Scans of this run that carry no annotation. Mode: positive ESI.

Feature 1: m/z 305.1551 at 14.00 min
|MZ|I|
|:---|:---|
|303.141|0.176|
|305.157|1.000|

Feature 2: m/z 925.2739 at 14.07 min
|MZ|I|
|:---|:---|
|167.056|0.127|
|225.040|0.184|
|247.929|0.133|
|281.051|0.110|
|285.018|0.193|
|299.061|0.173|
|355.067|0.418|
|356.067|0.194|
|359.026|0.258|
|360.023|0.107|
|361.031|0.122|
|371.101|0.523|
|372.105|0.123|
|429.090|0.164|
|445.079|0.102|
|445.136|0.176|
|446.120|0.111|
|581.357|0.103|
|757.471|0.421|
|758.467|0.316|
|922.011|1.000|
|923.008|0.204|

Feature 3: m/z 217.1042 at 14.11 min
|MZ|I|
|:---|:---|
|80.949|0.316|
|87.974|0.043|
|130.971|0.102|
|217.103|1.000|

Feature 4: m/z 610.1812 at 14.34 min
|MZ|I|
|:---|:---|
|167.054|0.314|
|221.083|0.155|
|225.043|0.123|
|239.093|0.619|
|240.091|0.111|
|285.010|0.531|
|286.013|0.112|
|299.059|0.547|
|300.061|0.257|
|301.059|0.162|
|303.012|0.153|
|344.977|0.189|
|345.981|0.114|
|355.068|0.923|
|356.066|0.221|
|357.064|0.125|
|400.983|0.143|
|415.036|0.225|
|418.997|0.228|
|419.998|0.155|
|577.133|0.123|
|610.181|1.000|

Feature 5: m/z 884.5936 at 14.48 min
|MZ|I|
|:---|:---|
|128.059|0.069|
|131.070|0.083|
|133.086|0.162|
|147.083|0.118|
|164.119|0.067|
|165.092|0.085|
|177.106|0.125|
|226.949|0.132|
|233.185|0.097|
|234.197|0.097|
|252.879|0.092|
|282.818|0.069|
|311.295|0.113|
|321.237|0.095|
|561.880|0.079|
|625.383|0.072|
|713.444|0.291|
|757.470|0.236|
|758.467|0.079|
|801.494|0.088|
|867.581|0.125|
|884.594|1.000|

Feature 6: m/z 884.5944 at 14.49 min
|MZ|I|
|:---|:---|
|89.059|0.086|
|90.975|0.099|
|129.983|0.102|
|133.082|0.109|
|158.963|0.089|
|226.965|0.081|
|233.187|0.244|
|242.924|0.084|
|243.954|0.076|
|277.215|0.158|
|312.299|0.104|
|587.540|0.081|
|625.403|0.076|
|669.437|0.086|
|713.437|0.313|
|714.435|0.102|
|715.439|0.079|
|758.475|0.081|
|801.500|0.112|
|815.466|0.081|
|817.460|0.084|
|884.591|1.000|

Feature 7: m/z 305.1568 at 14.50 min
|MZ|I|
|:---|:---|
|91.055|0.044|
|178.963|0.047|
|303.098|0.085|
|303.141|0.163|
|305.156|1.000|

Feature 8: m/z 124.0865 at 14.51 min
|MZ|I|
|:---|:---|
|123.090|0.241|
|123.965|0.300|
|124.088|1.000|

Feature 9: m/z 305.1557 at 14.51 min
|MZ|I|
|:---|:---|
|161.095|0.055|
|163.002|0.078|
|168.991|0.044|
|212.218|0.033|
|212.237|0.064|
|213.245|0.051|
|231.084|0.044|
|263.029|0.053|
|303.101|0.035|
|303.144|0.080|
|303.176|0.064|
|305.157|1.000|

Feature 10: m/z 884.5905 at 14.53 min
|MZ|I|
|:---|:---|
|87.048|0.119|
|89.058|0.219|
|121.061|0.137|
|133.084|0.183|
|159.117|0.130|
|216.908|0.071|
|233.155|0.075|
|233.187|0.106|
|234.193|0.124|
|277.211|0.188|
|287.124|0.079|
|321.242|0.097|
|472.816|0.102|
|512.706|0.068|
|523.629|0.079|
|713.441|0.227|
|714.447|0.073|
|758.458|0.099|
|759.483|0.079|
|801.479|0.082|
|867.571|0.071|
|884.594|1.000|

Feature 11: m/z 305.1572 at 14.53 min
|MZ|I|
|:---|:---|
|91.055|0.106|
|168.994|0.077|
|212.234|0.070|
|231.072|0.070|
|303.138|0.106|
|305.156|1.000|

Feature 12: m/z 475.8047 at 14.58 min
|MZ|I|
|:---|:---|
|89.059|0.291|
|90.977|0.222|
|115.139|0.291|
|133.080|0.214|
|144.075|0.248|
|147.084|0.214|
|177.114|0.444|
|188.102|0.581|
|200.953|0.248|
|216.926|0.453|
|232.128|0.214|
|336.918|0.291|
|360.228|0.222|
|405.235|0.308|
|406.271|0.248|
|409.264|0.248|
|411.229|1.000|
|419.211|0.231|
|459.279|0.299|
|464.821|0.350|
|467.319|0.248|
|473.244|0.299|

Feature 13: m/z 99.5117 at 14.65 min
|MZ|I|
|:---|:---|
|78.999|0.128|
|88.002|0.172|
|89.000|0.250|
|97.009|1.000|
|97.059|0.117|
|98.007|0.300|

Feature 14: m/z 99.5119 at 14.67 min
|MZ|I|
|:---|:---|
|76.935|0.072|
|88.003|0.888|
|88.997|0.076|
|92.947|0.052|
|97.008|1.000|
|97.074|0.063|
|97.108|0.074|
|97.953|0.040|
|98.009|0.490|

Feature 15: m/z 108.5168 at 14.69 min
|MZ|I|
|:---|:---|
|77.997|0.085|
|82.994|0.108|
|84.016|0.046|
|87.003|0.072|
|95.011|0.157|
|96.008|0.085|
|96.028|0.075|
|98.012|1.000|
|98.953|0.085|
|103.946|0.065|
|105.029|0.127|
|106.012|0.091|

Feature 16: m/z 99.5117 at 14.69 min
|MZ|I|
|:---|:---|
|78.997|0.054|
|87.002|0.038|
|88.005|0.330|
|89.003|0.165|
|93.001|0.066|
|96.098|0.030|
|97.007|1.000|
|98.007|0.275|

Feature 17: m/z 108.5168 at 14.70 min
|MZ|I|
|:---|:---|
|82.995|0.070|
|86.005|0.331|
|87.003|1.000|
|95.009|0.106|
|95.032|0.116|
|96.008|0.532|
|98.012|0.408|
|98.035|0.046|
|104.020|0.095|
|105.014|0.085|
|106.013|0.123|
|107.014|0.113|

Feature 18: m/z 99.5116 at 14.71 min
|MZ|I|
|:---|:---|
|74.937|0.075|
|79.001|0.188|
|87.005|0.225|
|88.004|0.610|
|89.000|0.117|
|90.926|0.103|
|94.945|0.070|
|96.011|0.526|
|97.008|1.000|
|98.007|0.301|

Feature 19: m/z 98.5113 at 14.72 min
|MZ|I|
|:---|:---|
|86.001|0.027|
|87.003|0.900|
|87.034|0.053|
|88.006|0.147|
|88.927|0.037|
|88.950|0.031|
|90.946|0.034|
|95.011|0.153|
|96.009|1.000|
|97.009|0.234|

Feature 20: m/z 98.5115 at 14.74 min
|MZ|I|
|:---|:---|
|82.997|0.046|
|86.006|0.109|
|86.026|0.075|
|87.003|1.000|
|88.002|0.107|
|88.113|0.046|
|89.003|0.046|
|90.944|0.070|
|95.016|0.082|
|96.009|0.993|
|97.008|0.130|

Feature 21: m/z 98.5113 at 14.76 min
|MZ|I|
|:---|:---|
|78.003|0.046|
|86.007|0.059|
|87.003|1.000|
|89.938|0.025|
|90.005|0.028|
|95.009|0.033|
|95.032|0.039|
|96.008|0.863|
|97.009|0.144|

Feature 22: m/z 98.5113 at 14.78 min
|MZ|I|
|:---|:---|
|77.003|0.063|
|77.995|0.051|
|82.994|0.059|
|86.006|0.059|
|87.004|0.892|
|88.002|0.057|
|90.947|0.124|
|96.009|1.000|
|97.007|0.106|

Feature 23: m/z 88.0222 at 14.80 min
|MZ|I|
|:---|:---|
|78.100|0.673|
|85.009|0.673|
|86.004|1.000|

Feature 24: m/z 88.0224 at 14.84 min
|MZ|I|
|:---|:---|
|86.005|1.000|

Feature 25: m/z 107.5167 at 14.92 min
|MZ|I|
|:---|:---|
|86.008|0.237|
|97.514|1.000|

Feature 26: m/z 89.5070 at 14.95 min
|MZ|I|
|:---|:---|
|77.997|0.081|
|86.004|0.057|
|87.003|1.000|

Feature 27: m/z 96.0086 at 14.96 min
|MZ|I|
|:---|:---|
|77.000|0.030|
|77.997|0.153|
|79.942|0.023|
|84.999|0.028|
|86.006|0.155|
|86.926|0.033|
|86.946|0.023|
|87.004|1.000|
|87.968|0.033|
|89.939|0.024|
|90.948|0.187|
|96.010|0.280|

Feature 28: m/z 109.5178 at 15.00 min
|MZ|I|
|:---|:---|
|74.936|0.020|
|77.998|0.071|
|86.008|0.062|
|87.003|1.000|
|88.005|0.042|
|89.004|0.026|
|90.945|0.064|
|91.986|0.027|
|95.014|0.044|
|96.009|0.442|
|97.009|0.067|
|97.953|0.023|
|98.007|0.033|
|99.013|0.068|
|99.948|0.110|
|106.016|0.021|
|107.016|0.030|

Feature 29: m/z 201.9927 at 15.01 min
|MZ|I|
|:---|:---|
|78.995|0.252|
|97.007|0.321|
|114.958|0.261|
|128.951|1.000|
|130.006|0.578|
|135.946|0.376|
|141.956|0.147|
|146.962|0.624|
|148.018|0.161|
|152.187|0.147|
|158.957|0.165|
|158.996|0.197|
|160.969|0.147|
|163.948|0.316|
|170.952|0.147|
|173.040|0.174|
|174.133|0.170|
|176.975|0.211|
|178.965|0.142|
|184.015|0.161|
|191.992|0.161|
|199.973|0.151|

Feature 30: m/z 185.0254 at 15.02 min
|MZ|I|
|:---|:---|
|89.939|0.098|
|96.093|0.087|
|97.970|0.267|
|100.941|0.180|
|106.942|0.139|
|107.952|0.084|
|113.962|0.333|
|114.963|0.142|
|115.976|0.128|
|118.943|0.261|
|128.947|0.125|
|131.976|0.292|
|133.975|0.112|
|137.970|0.114|
|141.957|0.763|
|148.980|0.352|
|150.953|0.106|
|159.967|1.000|
|160.975|0.161|
|163.940|0.125|
|176.941|0.090|
|181.949|0.147|

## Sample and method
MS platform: maXis 4G
Run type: blank
Project: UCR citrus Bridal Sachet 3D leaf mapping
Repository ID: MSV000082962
